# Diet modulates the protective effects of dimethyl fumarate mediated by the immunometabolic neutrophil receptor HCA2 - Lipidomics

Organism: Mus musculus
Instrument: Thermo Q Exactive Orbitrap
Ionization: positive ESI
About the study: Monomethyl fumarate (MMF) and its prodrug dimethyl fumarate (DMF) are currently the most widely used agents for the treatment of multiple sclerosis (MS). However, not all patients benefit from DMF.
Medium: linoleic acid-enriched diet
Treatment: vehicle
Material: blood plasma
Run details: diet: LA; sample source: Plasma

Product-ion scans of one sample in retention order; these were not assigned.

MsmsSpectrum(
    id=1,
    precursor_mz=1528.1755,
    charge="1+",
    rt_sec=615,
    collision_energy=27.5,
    peak_mz=[184.074, 125.000, 1397.292, 379.460, 180.541, 464.424, 277.039, 167.438, 270.083, 181.452, 128.723, 165.746, 108.210],
    intensity=[100, 5, 4, 4, 4, 4, 3, 3, 3, 3, 3, 3, 3]
)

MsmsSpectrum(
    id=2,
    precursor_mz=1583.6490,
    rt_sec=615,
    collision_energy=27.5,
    peak_mz=[184.074, 185.077, 623.501, 125.000, 624.510, 198.089, 146.982, 747.498],
    intensity=[100, 7, 5, 3, 3, 2, 2, 2]
)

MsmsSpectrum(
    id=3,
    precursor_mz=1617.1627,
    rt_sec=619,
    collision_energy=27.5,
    peak_mz=[184.074, 623.503, 649.519, 146.982, 624.506, 747.495, 650.522, 806.569, 673.516, 773.506, 748.498, 807.571, 198.090, 832.588],
    intensity=[100, 68, 46, 37, 35, 28, 22, 18, 15, 13, 13, 11, 11, 9]
)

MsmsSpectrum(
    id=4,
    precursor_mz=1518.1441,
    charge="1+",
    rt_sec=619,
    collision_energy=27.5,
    peak_mz=[184.074, 784.584, 125.000],
    intensity=[100, 3, 2]
)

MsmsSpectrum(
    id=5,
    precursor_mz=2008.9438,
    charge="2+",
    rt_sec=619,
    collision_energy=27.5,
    peak_mz=[623.503, 806.568, 747.497, 807.572, 624.506, 673.518, 649.519, 832.586, 856.584, 748.500, 797.503, 857.591, 674.521, 773.517],
    intensity=[100, 86, 57, 40, 38, 36, 28, 25, 24, 24, 17, 15, 15, 14]
)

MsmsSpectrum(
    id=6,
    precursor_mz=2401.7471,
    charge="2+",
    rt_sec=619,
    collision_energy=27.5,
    peak_mz=[806.567, 623.503, 807.570, 747.497, 624.506, 832.586, 748.502, 649.516, 856.573, 650.525, 773.511, 833.590, 673.521, 674.521],
    intensity=[100, 96, 59, 58, 51, 44, 43, 40, 37, 29, 24, 23, 22, 20]
)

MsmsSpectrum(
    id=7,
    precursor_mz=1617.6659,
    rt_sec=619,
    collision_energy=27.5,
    peak_mz=[184.074, 623.504, 649.519, 146.982, 650.523, 624.508, 198.090, 125.000, 834.602],
    intensity=[100, 6, 5, 5, 4, 4, 3, 2, 2]
)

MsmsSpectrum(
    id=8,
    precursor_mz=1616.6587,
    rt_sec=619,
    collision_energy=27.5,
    peak_mz=[623.503, 649.519, 146.982, 184.074, 747.496, 806.569, 624.506, 773.513, 673.523, 832.583, 674.520, 198.090, 601.527, 807.578],
    intensity=[100, 77, 54, 42, 35, 32, 28, 24, 21, 21, 14, 11, 11, 11]
)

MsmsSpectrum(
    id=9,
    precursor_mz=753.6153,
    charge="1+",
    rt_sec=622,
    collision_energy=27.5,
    peak_mz=[184.074, 570.524, 86.097, 694.518, 146.982, 91.954],
    intensity=[100, 18, 9, 6, 5, 3]
)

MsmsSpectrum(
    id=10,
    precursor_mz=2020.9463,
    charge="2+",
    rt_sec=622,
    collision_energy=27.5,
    peak_mz=[673.519, 623.501, 856.587, 806.567, 797.513, 649.518, 747.496, 832.589, 674.519, 773.510, 857.591, 798.517, 807.575, 756.557],
    intensity=[100, 73, 71, 64, 63, 50, 44, 39, 37, 30, 27, 25, 25, 20]
)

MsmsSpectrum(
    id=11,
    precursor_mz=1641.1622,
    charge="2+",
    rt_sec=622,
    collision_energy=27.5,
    peak_mz=[673.519, 623.503, 797.510, 674.522, 856.584, 806.570, 857.589, 747.497, 624.507, 798.512, 807.570, 748.497, 601.523, 649.520],
    intensity=[100, 75, 61, 57, 55, 52, 42, 39, 35, 32, 27, 19, 9, 9]
)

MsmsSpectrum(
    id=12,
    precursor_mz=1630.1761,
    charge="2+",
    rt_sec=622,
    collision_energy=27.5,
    peak_mz=[673.520, 649.520, 623.498, 797.509, 674.527, 856.593, 798.518, 806.570, 857.591, 773.511, 832.583, 747.499, 650.527, 807.580],
    intensity=[100, 67, 60, 59, 51, 48, 46, 43, 41, 36, 35, 32, 32, 31]
)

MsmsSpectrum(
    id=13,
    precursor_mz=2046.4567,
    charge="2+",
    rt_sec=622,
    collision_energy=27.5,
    peak_mz=[673.519, 856.583, 797.511, 623.504, 674.522, 649.519, 832.587, 806.566, 857.585, 747.500, 798.512, 773.512, 650.523, 624.510],
    intensity=[100, 67, 56, 43, 37, 36, 33, 32, 30, 26, 26, 18, 14, 13]
)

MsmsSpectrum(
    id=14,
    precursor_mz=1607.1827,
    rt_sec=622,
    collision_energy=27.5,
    peak_mz=[184.074, 185.077, 146.982, 125.000, 650.047, 649.515, 673.521, 186.078],
    intensity=[100, 7, 5, 4, 3, 3, 3, 2]
)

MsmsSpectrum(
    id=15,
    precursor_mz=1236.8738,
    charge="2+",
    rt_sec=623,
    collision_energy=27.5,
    peak_mz=[673.518, 797.512, 674.523, 623.504, 649.522, 798.518, 856.591, 651.538, 857.594, 806.569, 650.521, 624.510, 832.587, 184.073],
    intensity=[100, 59, 54, 52, 44, 36, 26, 26, 25, 24, 22, 22, 20, 18]
)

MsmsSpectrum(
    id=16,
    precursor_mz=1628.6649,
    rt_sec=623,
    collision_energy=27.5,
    peak_mz=[184.074, 673.519, 146.982, 797.520, 674.522, 623.507, 649.520, 806.568, 856.592, 599.505, 723.495, 651.536, 747.494, 198.089],
    intensity=[100, 37, 20, 16, 13, 12, 12, 9, 8, 6, 6, 5, 5, 4]
)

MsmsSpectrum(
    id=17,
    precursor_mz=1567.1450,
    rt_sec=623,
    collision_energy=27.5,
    peak_mz=[184.074, 146.982, 623.501, 649.521, 624.513, 723.504, 185.078, 198.090, 573.493, 782.576, 832.595, 599.504, 650.529, 125.000],
    intensity=[100, 20, 10, 8, 5, 5, 5, 5, 4, 4, 3, 3, 3, 3]
)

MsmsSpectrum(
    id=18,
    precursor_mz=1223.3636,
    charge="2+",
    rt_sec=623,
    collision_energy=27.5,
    peak_mz=[673.519, 623.503, 797.517, 856.583, 806.563, 747.492, 1182.373, 1522.558, 695.524, 227.267, 226.038, 204.251],
    intensity=[100, 66, 65, 49, 43, 31, 27, 24, 23, 16, 15, 14]
)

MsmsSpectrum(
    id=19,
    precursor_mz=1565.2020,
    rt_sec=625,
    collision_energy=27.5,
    peak_mz=[184.074, 146.981, 599.508, 448.655, 834.591, 600.505, 725.816, 405.921, 582.386, 264.800, 198.089],
    intensity=[100, 7, 4, 3, 3, 3, 3, 3, 3, 3, 2]
)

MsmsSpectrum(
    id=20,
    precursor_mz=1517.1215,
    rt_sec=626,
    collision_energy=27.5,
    peak_mz=[184.074, 146.982, 599.504, 573.486, 756.551, 600.503, 697.484, 783.574, 757.560, 698.480, 782.579, 723.492, 724.495, 574.486],
    intensity=[100, 67, 20, 19, 16, 15, 15, 14, 12, 12, 12, 11, 10, 9]
)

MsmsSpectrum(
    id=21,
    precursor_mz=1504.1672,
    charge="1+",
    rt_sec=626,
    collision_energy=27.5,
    peak_mz=[184.074, 125.000, 744.586],
    intensity=[100, 3, 2]
)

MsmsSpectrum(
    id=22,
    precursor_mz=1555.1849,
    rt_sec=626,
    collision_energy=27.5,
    peak_mz=[184.074, 146.982, 599.505, 723.497, 782.576, 185.077, 783.576, 623.505, 198.090, 125.000, 573.491, 756.557, 577.523, 724.499],
    intensity=[100, 17, 12, 9, 9, 4, 4, 4, 4, 3, 2, 2, 2, 2]
)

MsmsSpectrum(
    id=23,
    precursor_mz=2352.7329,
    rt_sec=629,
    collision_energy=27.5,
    peak_mz=[184.074, 599.501, 782.570, 723.494, 577.525, 783.574, 649.510, 2044.971, 198.089, 2274.965, 641.414, 977.269, 372.307, 174.365],
    intensity=[100, 90, 75, 70, 38, 32, 31, 29, 29, 27, 22, 21, 17, 13]
)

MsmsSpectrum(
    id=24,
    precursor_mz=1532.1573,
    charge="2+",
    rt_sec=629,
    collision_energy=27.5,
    peak_mz=[782.569, 723.495, 599.503, 760.588, 783.573, 724.498, 600.505, 761.592, 577.521, 504.345, 772.589, 1532.145, 578.526, 478.332],
    intensity=[100, 67, 63, 55, 44, 29, 27, 25, 24, 19, 11, 9, 9, 8]
)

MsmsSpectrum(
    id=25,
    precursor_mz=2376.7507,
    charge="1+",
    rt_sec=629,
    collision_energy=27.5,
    peak_mz=[599.510, 184.074, 673.521, 782.572, 507.138, 856.595, 1579.702, 723.498, 565.409, 298.539, 491.777, 521.393, 429.489, 442.517],
    intensity=[100, 78, 66, 59, 51, 45, 41, 37, 37, 33, 32, 31, 29, 29]
)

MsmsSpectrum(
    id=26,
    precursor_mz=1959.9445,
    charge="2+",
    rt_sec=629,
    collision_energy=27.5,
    peak_mz=[782.567, 723.497, 599.503, 783.574, 673.522, 856.583, 600.509, 724.502, 577.522, 2862.383, 2550.969, 797.516, 994.483, 1284.302],
    intensity=[100, 69, 59, 44, 32, 23, 18, 14, 13, 13, 12, 12, 11, 11]
)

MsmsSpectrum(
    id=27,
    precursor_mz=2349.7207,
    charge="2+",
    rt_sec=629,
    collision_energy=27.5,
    peak_mz=[507.162, 4223.526, 599.503, 761.599, 723.492, 980.755, 782.568, 473.550, 470.624, 384.760],
    intensity=[100, 95, 95, 91, 83, 78, 70, 64, 59, 51]
)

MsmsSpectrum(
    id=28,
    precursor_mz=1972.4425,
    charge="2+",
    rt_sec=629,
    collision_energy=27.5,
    peak_mz=[723.508, 2787.341, 782.574, 953.294, 757.886, 911.397, 507.409, 489.647, 360.258, 331.572, 296.314],
    intensity=[100, 87, 85, 82, 80, 76, 68, 67, 62, 58, 50]
)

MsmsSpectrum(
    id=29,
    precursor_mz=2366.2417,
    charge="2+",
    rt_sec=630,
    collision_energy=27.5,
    peak_mz=[782.572, 723.492, 783.572, 2981.782, 599.507, 856.612, 1358.468, 1477.074, 666.711, 640.612, 464.344, 374.771],
    intensity=[100, 56, 56, 56, 50, 45, 41, 38, 37, 35, 33, 29]
)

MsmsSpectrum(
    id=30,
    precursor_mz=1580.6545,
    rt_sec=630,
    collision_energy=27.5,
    peak_mz=[184.074, 797.126, 599.498, 991.828, 557.649, 513.261, 403.477, 329.444, 230.289, 146.982, 205.424, 213.381, 141.552, 121.063],
    intensity=[100, 11, 10, 10, 9, 9, 8, 8, 8, 7, 7, 6, 5, 5]
)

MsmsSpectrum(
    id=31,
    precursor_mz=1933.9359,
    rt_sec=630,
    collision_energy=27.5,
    peak_mz=[184.074, 782.572, 577.519, 338.953, 415.303, 203.929, 194.543, 146.982, 221.647, 155.452, 154.939, 132.753],
    intensity=[100, 16, 16, 13, 11, 10, 10, 9, 9, 9, 8, 7]
)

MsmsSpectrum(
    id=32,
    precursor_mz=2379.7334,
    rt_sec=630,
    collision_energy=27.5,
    peak_mz=[184.074, 1744.573, 1423.698, 484.966, 313.449, 203.681],
    intensity=[100, 34, 30, 28, 23, 21]
)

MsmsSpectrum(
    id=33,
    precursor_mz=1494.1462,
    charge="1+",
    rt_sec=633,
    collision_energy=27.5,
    peak_mz=[184.074, 125.000, 734.570, 760.590],
    intensity=[100, 3, 2, 2]
)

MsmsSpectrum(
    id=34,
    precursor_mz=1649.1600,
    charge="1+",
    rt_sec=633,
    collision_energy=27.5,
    peak_mz=[184.074, 185.078, 125.000, 761.580],
    intensity=[100, 6, 3, 3]
)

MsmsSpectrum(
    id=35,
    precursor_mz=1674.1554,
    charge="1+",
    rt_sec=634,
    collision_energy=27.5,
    peak_mz=[184.074, 1267.592, 747.626, 349.891, 435.709, 383.791, 125.000, 285.771, 172.967, 131.333, 122.554],
    intensity=[100, 7, 6, 6, 5, 5, 5, 5, 4, 4, 3]
)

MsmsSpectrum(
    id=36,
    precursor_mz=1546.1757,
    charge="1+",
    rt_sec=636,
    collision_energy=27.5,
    peak_mz=[184.074, 760.588, 786.603, 125.000],
    intensity=[100, 3, 2, 2]
)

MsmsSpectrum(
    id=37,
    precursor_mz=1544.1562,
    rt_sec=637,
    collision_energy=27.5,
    peak_mz=[184.074, 146.982, 599.503, 600.505, 783.574, 724.499, 782.571, 723.496, 784.580, 577.521, 578.524, 601.509, 725.502, 760.582],
    intensity=[100, 20, 15, 15, 11, 9, 8, 8, 6, 6, 5, 5, 4, 3]
)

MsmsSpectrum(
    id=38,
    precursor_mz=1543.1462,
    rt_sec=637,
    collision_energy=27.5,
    peak_mz=[146.982, 599.503, 600.506, 782.570, 723.496, 783.573, 724.499, 184.074, 577.520, 578.523, 198.090, 467.255, 147.985, 265.254],
    intensity=[100, 81, 51, 43, 42, 33, 32, 28, 27, 16, 10, 5, 2, 2]
)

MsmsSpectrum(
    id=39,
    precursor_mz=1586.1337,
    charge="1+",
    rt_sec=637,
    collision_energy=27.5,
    peak_mz=[184.074, 760.594, 125.000, 1190.682, 504.343],
    intensity=[100, 3, 3, 2, 2]
)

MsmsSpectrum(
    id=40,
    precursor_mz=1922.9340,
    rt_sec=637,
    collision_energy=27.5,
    peak_mz=[599.502, 782.569, 723.496, 146.982, 577.521, 600.507, 783.572, 724.499, 184.074, 198.090, 578.526, 467.256, 725.514, 600.651],
    intensity=[100, 91, 69, 63, 34, 28, 27, 26, 18, 13, 9, 6, 4, 4]
)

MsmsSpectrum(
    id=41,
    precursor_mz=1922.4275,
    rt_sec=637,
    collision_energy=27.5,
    peak_mz=[599.503, 782.569, 723.496, 146.982, 577.521, 783.567, 184.074, 600.510, 724.497, 198.089, 467.255, 965.298, 504.347, 1581.943],
    intensity=[100, 88, 71, 50, 34, 22, 21, 15, 14, 11, 6, 6, 6, 6]
)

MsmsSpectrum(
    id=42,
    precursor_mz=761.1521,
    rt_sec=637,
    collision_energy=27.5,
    peak_mz=[184.074, 86.097, 185.077],
    intensity=[100, 4, 3]
)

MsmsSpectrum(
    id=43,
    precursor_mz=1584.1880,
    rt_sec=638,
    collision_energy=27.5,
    peak_mz=[184.074, 1500.012, 1509.351, 954.407, 476.787, 367.533, 473.199, 537.783, 265.081, 171.923, 240.726, 149.154, 124.999, 109.819],
    intensity=[100, 6, 5, 5, 4, 4, 4, 4, 4, 3, 3, 3, 3, 2]
)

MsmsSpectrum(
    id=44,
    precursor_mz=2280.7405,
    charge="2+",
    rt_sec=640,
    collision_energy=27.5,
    peak_mz=[760.587, 1520.171, 761.589, 1521.173, 774.604, 761.719, 4016.344, 2384.792],
    intensity=[100, 28, 25, 17, 5, 2, 2, 2]
)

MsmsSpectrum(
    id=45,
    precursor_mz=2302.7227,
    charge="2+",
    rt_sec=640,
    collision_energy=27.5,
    peak_mz=[782.570, 723.496, 599.503, 783.573, 577.521, 724.500, 1542.151, 600.505, 1543.152, 774.604, 760.589, 784.579, 578.526],
    intensity=[100, 53, 49, 29, 13, 11, 10, 9, 7, 5, 3, 2, 2]
)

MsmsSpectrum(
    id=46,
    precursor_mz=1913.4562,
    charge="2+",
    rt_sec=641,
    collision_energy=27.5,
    peak_mz=[760.587, 782.569, 783.571, 761.590, 723.494, 599.504, 786.602, 724.501, 600.506, 1520.168, 784.569, 1546.174, 1521.170, 577.523],
    intensity=[100, 47, 37, 30, 26, 23, 20, 17, 16, 13, 13, 12, 10, 8]
)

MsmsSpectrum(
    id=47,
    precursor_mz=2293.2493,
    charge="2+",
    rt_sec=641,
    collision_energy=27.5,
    peak_mz=[760.587, 782.569, 783.574, 723.495, 761.591, 599.501, 724.499, 1520.179, 600.509, 1543.151, 1521.181, 786.605, 774.611, 1546.196],
    intensity=[100, 84, 48, 39, 28, 25, 21, 21, 13, 13, 13, 12, 12, 10]
)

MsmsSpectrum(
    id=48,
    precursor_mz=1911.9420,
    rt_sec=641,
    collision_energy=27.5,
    peak_mz=[184.074, 599.503, 782.569, 723.495, 146.982, 760.587, 577.521, 783.570, 600.503, 198.090, 724.497, 185.078, 761.601],
    intensity=[100, 24, 23, 18, 13, 9, 8, 8, 6, 6, 4, 3, 2]
)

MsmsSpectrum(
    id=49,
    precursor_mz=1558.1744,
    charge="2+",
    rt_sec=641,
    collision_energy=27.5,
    peak_mz=[760.585, 808.586, 625.517, 782.572, 723.495, 783.572, 599.506, 749.517, 809.594, 798.593, 504.349, 786.609, 600.509, 724.503],
    intensity=[100, 100, 99, 95, 84, 78, 70, 67, 56, 52, 52, 49, 43, 37]
)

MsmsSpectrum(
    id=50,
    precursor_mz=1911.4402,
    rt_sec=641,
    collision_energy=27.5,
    peak_mz=[184.074, 782.570, 599.503, 723.494, 146.982, 760.584, 577.522, 198.089, 783.575, 600.508, 185.076, 1599.107, 1111.779, 1600.388],
    intensity=[100, 30, 27, 23, 14, 11, 8, 6, 6, 4, 3, 3, 2, 2]
)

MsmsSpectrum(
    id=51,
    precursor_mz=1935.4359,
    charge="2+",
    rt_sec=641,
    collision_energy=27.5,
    peak_mz=[782.570, 723.496, 599.503, 808.585, 783.574, 577.521, 749.511, 625.517, 724.495, 600.504, 809.593, 1542.136, 774.606, 578.530],
    intensity=[100, 55, 54, 23, 19, 14, 14, 13, 10, 8, 5, 5, 4, 4]
)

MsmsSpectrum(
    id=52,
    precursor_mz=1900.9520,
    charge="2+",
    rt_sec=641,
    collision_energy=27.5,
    peak_mz=[760.587, 761.593, 1520.151, 1521.165, 774.602, 1462.177, 2727.676, 597.931, 819.607, 496.346, 336.838],
    intensity=[100, 28, 23, 18, 4, 4, 4, 3, 3, 2, 2]
)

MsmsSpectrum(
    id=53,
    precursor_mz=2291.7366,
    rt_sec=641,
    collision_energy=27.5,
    peak_mz=[184.074, 782.568, 723.497, 599.504, 783.577, 760.592, 600.506, 577.522, 198.090, 724.500, 1166.878, 185.077, 1268.229, 604.653],
    intensity=[100, 33, 19, 18, 9, 8, 6, 6, 6, 4, 3, 3, 3, 3]
)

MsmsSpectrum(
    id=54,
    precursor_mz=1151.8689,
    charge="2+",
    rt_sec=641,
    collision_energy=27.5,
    peak_mz=[184.074, 782.567, 723.497, 599.509, 1293.957, 1250.124, 2191.263, 1827.547, 509.329, 700.647, 559.538, 276.746, 458.561, 272.311],
    intensity=[100, 32, 29, 21, 18, 17, 16, 16, 13, 12, 11, 10, 10, 10]
)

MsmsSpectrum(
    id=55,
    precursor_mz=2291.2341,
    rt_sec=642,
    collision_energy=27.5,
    peak_mz=[184.074, 782.567, 723.496, 599.503, 760.586, 577.518, 198.089, 600.507, 1894.322, 1242.738, 778.898, 526.053, 456.547, 420.224],
    intensity=[100, 34, 20, 17, 8, 7, 6, 6, 5, 5, 5, 5, 4, 4]
)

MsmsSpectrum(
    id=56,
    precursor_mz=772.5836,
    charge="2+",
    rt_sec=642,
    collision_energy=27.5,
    peak_mz=[184.074, 125.000],
    intensity=[100, 2]
)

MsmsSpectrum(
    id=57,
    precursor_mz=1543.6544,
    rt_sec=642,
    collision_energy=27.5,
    peak_mz=[146.982, 599.503, 600.507, 184.074, 723.496, 782.570, 783.573, 724.499, 577.520, 578.524, 198.089, 467.254, 601.511, 784.584],
    intensity=[100, 96, 75, 65, 60, 58, 50, 46, 40, 27, 11, 8, 5, 5]
)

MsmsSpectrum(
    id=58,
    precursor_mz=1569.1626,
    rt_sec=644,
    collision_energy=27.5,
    peak_mz=[184.074, 146.982, 625.518, 599.503, 723.495, 782.571, 626.521, 600.505, 783.571, 808.588, 749.512, 809.589, 577.521, 724.500],
    intensity=[100, 42, 24, 24, 18, 16, 15, 14, 11, 11, 10, 10, 10, 9]
)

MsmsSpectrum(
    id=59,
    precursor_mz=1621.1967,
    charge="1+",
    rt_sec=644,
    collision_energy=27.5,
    peak_mz=[184.074, 185.078, 125.000, 810.603, 198.090],
    intensity=[100, 5, 3, 2, 2]
)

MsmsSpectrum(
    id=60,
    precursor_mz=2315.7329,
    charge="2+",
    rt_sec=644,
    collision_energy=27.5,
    peak_mz=[782.570, 599.500, 723.494, 783.575, 808.585, 724.502, 749.510, 625.521, 1542.164, 4281.357, 600.503, 825.295, 577.521, 760.588],
    intensity=[100, 60, 54, 31, 21, 20, 13, 10, 9, 9, 8, 8, 8, 7]
)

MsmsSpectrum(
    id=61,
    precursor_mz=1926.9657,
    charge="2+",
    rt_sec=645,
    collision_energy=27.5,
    peak_mz=[760.592, 761.590, 786.604, 783.577, 1547.186, 782.574, 762.595, 724.503, 3335.794, 1546.192, 2229.355, 457.797, 324.546, 367.154],
    intensity=[100, 46, 32, 20, 18, 16, 15, 13, 13, 12, 11, 9, 8, 8]
)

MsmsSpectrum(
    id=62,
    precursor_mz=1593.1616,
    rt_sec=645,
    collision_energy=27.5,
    peak_mz=[649.519, 146.982, 650.521, 599.502, 723.497, 773.512, 600.505, 184.074, 782.572, 832.584, 577.520, 774.511, 833.586, 783.576],
    intensity=[100, 98, 70, 61, 42, 37, 36, 34, 30, 30, 27, 26, 18, 17]
)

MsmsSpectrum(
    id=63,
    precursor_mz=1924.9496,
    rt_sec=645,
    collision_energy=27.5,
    peak_mz=[184.074, 599.503, 723.499, 782.576, 146.982, 760.589, 783.572, 577.520, 198.089, 600.510, 724.500, 1675.403, 1375.195, 784.569],
    intensity=[100, 18, 13, 11, 11, 9, 6, 6, 6, 5, 5, 4, 4, 4]
)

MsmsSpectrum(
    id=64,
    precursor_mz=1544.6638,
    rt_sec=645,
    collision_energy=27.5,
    peak_mz=[184.074, 146.982, 599.505, 600.508, 724.498, 783.573, 723.495, 782.569, 784.586, 198.089, 760.590, 578.525, 185.077, 725.505],
    intensity=[100, 11, 9, 7, 7, 7, 5, 5, 4, 3, 3, 3, 3, 3]
)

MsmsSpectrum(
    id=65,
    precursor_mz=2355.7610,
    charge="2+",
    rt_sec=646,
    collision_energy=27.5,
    peak_mz=[782.569, 783.574, 808.582, 723.495, 810.598, 599.501, 760.590, 832.583, 724.500, 833.593, 625.519, 649.515, 809.589, 600.507],
    intensity=[100, 75, 58, 55, 48, 47, 41, 41, 34, 34, 31, 31, 28, 28]
)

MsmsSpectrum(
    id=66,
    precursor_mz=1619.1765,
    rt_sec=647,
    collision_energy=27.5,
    peak_mz=[184.074, 649.518, 146.982, 650.523, 625.517, 773.512, 749.513, 626.522, 832.587, 774.516, 808.584, 833.590, 198.090, 603.539],
    intensity=[100, 35, 26, 22, 21, 14, 10, 9, 9, 7, 7, 7, 6, 6]
)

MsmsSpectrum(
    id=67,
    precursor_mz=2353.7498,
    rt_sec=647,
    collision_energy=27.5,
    peak_mz=[184.074, 599.502, 782.570, 649.518, 723.497, 198.089, 773.511, 625.519, 783.575, 832.586, 724.502, 600.502, 577.522, 650.523],
    intensity=[100, 92, 80, 62, 38, 34, 28, 25, 25, 24, 23, 21, 18, 18]
)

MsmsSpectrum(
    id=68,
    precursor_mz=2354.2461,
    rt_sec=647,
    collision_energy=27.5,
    peak_mz=[184.074, 782.571, 599.503, 649.519, 723.498, 783.567, 600.502, 625.522, 832.587, 773.513, 650.525, 808.585, 577.521, 198.089],
    intensity=[100, 68, 63, 51, 38, 32, 29, 26, 26, 26, 22, 22, 18, 18]
)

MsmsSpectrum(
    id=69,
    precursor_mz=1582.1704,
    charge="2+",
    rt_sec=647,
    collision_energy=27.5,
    peak_mz=[649.521, 599.498, 782.574, 832.586, 650.521, 783.577, 723.499, 808.586, 773.517, 833.596, 809.591, 810.604, 760.591, 625.526],
    intensity=[100, 88, 82, 66, 59, 51, 45, 40, 36, 33, 30, 28, 28, 25]
)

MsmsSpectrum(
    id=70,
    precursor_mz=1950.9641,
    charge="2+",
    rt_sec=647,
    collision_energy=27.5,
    peak_mz=[760.589, 810.601, 782.576, 811.611, 808.584, 783.576, 599.504, 809.587, 1826.861, 600.503, 507.153, 762.603, 723.504, 387.828],
    intensity=[100, 48, 47, 26, 25, 23, 22, 18, 17, 17, 16, 16, 15, 12]
)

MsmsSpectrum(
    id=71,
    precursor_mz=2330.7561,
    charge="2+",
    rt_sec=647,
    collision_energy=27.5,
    peak_mz=[760.590, 782.576, 810.607, 599.502, 761.593, 783.579, 2087.403, 809.582, 1072.930, 503.315, 649.518, 321.487],
    intensity=[100, 50, 50, 28, 26, 26, 21, 19, 17, 17, 17, 12]
)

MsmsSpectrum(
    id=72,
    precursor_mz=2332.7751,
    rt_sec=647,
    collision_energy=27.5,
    peak_mz=[184.074, 185.077, 760.594, 819.399, 729.961, 351.552, 634.127, 362.662],
    intensity=[100, 7, 5, 3, 3, 2, 2, 2]
)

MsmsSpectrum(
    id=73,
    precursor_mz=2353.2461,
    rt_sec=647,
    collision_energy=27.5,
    peak_mz=[184.074, 723.493, 649.515, 599.503, 782.565, 773.519, 577.523, 832.584, 724.503, 783.584, 650.532, 526.707, 198.090, 212.849],
    intensity=[100, 59, 57, 56, 54, 29, 23, 21, 16, 16, 14, 12, 10, 8]
)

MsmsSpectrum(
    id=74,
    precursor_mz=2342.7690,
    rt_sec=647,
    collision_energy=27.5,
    peak_mz=[184.074, 782.575, 198.090, 1187.193, 760.582, 600.505, 193.126, 180.675],
    intensity=[100, 14, 10, 10, 10, 8, 6, 5]
)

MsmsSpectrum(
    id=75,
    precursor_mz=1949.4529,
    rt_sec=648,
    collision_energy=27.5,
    peak_mz=[184.074, 782.568, 599.504, 146.982, 1070.477, 1408.183, 935.241, 649.519, 723.501, 369.833, 567.135, 289.293, 198.090, 251.202],
    intensity=[100, 22, 14, 13, 11, 11, 10, 10, 10, 9, 9, 8, 7, 7]
)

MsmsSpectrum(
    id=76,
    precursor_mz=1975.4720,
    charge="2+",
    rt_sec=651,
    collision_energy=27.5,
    peak_mz=[810.594, 782.575, 832.586, 649.521, 760.589, 808.586, 773.515, 3400.730, 811.604, 833.586, 2850.728, 3333.309, 809.597, 723.496],
    intensity=[100, 60, 58, 54, 54, 45, 33, 26, 26, 25, 24, 23, 22, 22]
)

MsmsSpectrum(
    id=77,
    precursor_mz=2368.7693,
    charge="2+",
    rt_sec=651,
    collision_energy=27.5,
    peak_mz=[810.608, 832.591, 760.589, 782.572, 1216.039, 783.571, 898.852, 708.853, 649.515, 708.720, 724.499, 380.953, 618.997, 549.565],
    intensity=[100, 68, 61, 51, 46, 41, 34, 34, 33, 33, 33, 32, 32, 30]
)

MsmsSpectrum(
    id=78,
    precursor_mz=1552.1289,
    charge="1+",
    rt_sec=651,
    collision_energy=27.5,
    peak_mz=[184.074, 649.861, 185.077, 362.376, 251.158, 242.687, 142.624, 130.555],
    intensity=[100, 6, 5, 5, 5, 4, 4, 3]
)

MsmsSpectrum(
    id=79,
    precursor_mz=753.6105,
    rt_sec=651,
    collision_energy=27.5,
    peak_mz=[184.074, 91.952, 86.097],
    intensity=[100, 6, 5]
)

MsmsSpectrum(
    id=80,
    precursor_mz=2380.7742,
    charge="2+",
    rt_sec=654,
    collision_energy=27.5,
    peak_mz=[810.603, 832.590, 773.517, 783.576, 808.587, 649.519, 782.573, 650.521, 809.589, 3478.254, 760.589, 4233.247, 625.524, 811.610],
    intensity=[100, 45, 36, 35, 33, 32, 30, 29, 27, 23, 22, 19, 17, 16]
)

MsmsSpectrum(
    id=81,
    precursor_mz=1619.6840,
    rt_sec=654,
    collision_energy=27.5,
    peak_mz=[184.074, 810.607, 649.521, 650.522, 146.982, 125.000, 198.089],
    intensity=[100, 4, 3, 3, 2, 2, 2]
)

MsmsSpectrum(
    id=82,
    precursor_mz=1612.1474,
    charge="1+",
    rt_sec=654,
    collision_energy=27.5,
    peak_mz=[184.074, 1596.163, 507.013, 1595.638, 1152.624, 539.639, 649.516, 587.781, 741.020, 407.387, 388.160],
    intensity=[100, 5, 4, 3, 3, 3, 2, 2, 2, 2, 2]
)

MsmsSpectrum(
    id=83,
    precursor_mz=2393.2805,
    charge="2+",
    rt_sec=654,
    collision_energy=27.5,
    peak_mz=[832.583, 649.519, 833.588, 782.574, 650.520, 773.514, 808.593, 810.604, 783.575, 599.503, 774.514, 625.520, 809.588, 834.598],
    intensity=[100, 70, 61, 48, 47, 46, 44, 42, 31, 30, 25, 24, 23, 23]
)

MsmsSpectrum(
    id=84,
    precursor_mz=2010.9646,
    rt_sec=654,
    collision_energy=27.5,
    peak_mz=[649.519, 184.074, 773.511, 832.584, 146.982, 650.521, 625.520, 833.587, 599.501, 749.512, 782.573, 774.522, 723.493, 808.581],
    intensity=[100, 57, 45, 40, 29, 27, 16, 14, 13, 13, 12, 11, 11, 11]
)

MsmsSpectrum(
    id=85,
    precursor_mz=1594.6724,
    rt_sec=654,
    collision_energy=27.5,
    peak_mz=[184.074, 146.982, 649.518, 650.522, 625.520, 599.501, 600.511, 808.583, 773.516, 832.588, 749.511, 198.090, 723.495, 651.527],
    intensity=[100, 13, 11, 10, 7, 6, 6, 5, 4, 4, 4, 4, 3, 3]
)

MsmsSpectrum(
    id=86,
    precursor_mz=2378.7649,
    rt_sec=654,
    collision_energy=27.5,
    peak_mz=[184.074, 649.521, 832.584, 599.504, 833.587, 808.584, 723.493, 782.572, 625.521, 2283.298, 773.512, 783.583, 650.519, 749.505],
    intensity=[100, 60, 34, 31, 20, 19, 19, 18, 18, 17, 17, 15, 15, 14]
)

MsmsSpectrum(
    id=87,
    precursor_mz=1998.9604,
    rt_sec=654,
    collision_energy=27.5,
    peak_mz=[649.518, 184.074, 146.982, 650.524, 832.588, 773.512, 599.503, 782.565, 774.511, 625.522, 723.504, 198.090, 749.515, 833.592],
    intensity=[100, 84, 52, 50, 43, 40, 35, 24, 23, 19, 19, 18, 15, 15]
)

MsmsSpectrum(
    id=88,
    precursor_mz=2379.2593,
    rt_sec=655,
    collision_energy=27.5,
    peak_mz=[184.074, 649.518, 782.576, 773.510, 723.496, 808.590, 625.523, 650.522, 832.585, 599.504, 198.089, 1539.290, 1099.018, 577.518],
    intensity=[100, 41, 28, 24, 23, 22, 21, 19, 16, 16, 11, 11, 10, 10]
)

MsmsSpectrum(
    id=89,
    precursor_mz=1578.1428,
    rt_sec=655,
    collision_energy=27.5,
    peak_mz=[184.074, 1183.645, 1091.444, 450.402, 420.953, 384.453, 262.197, 285.574, 273.466, 172.978, 130.024, 143.451],
    intensity=[100, 6, 5, 5, 5, 5, 4, 4, 4, 4, 3, 3]
)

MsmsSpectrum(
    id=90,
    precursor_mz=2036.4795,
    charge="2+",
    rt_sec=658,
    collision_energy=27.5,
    peak_mz=[832.585, 649.519, 773.511, 833.590, 650.524, 774.515, 808.587, 625.518, 749.512, 627.537, 809.593, 834.591, 750.515, 651.528],
    intensity=[100, 88, 60, 36, 35, 29, 20, 14, 11, 7, 7, 7, 6, 6]
)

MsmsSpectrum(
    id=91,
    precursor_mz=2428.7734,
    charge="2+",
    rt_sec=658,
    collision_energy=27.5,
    peak_mz=[832.586, 649.519, 773.512, 833.588, 650.522, 774.516, 808.586, 782.566, 625.520, 599.503, 749.513, 1643.188, 627.538, 834.601],
    intensity=[100, 93, 65, 41, 29, 23, 17, 15, 12, 11, 10, 7, 7, 7]
)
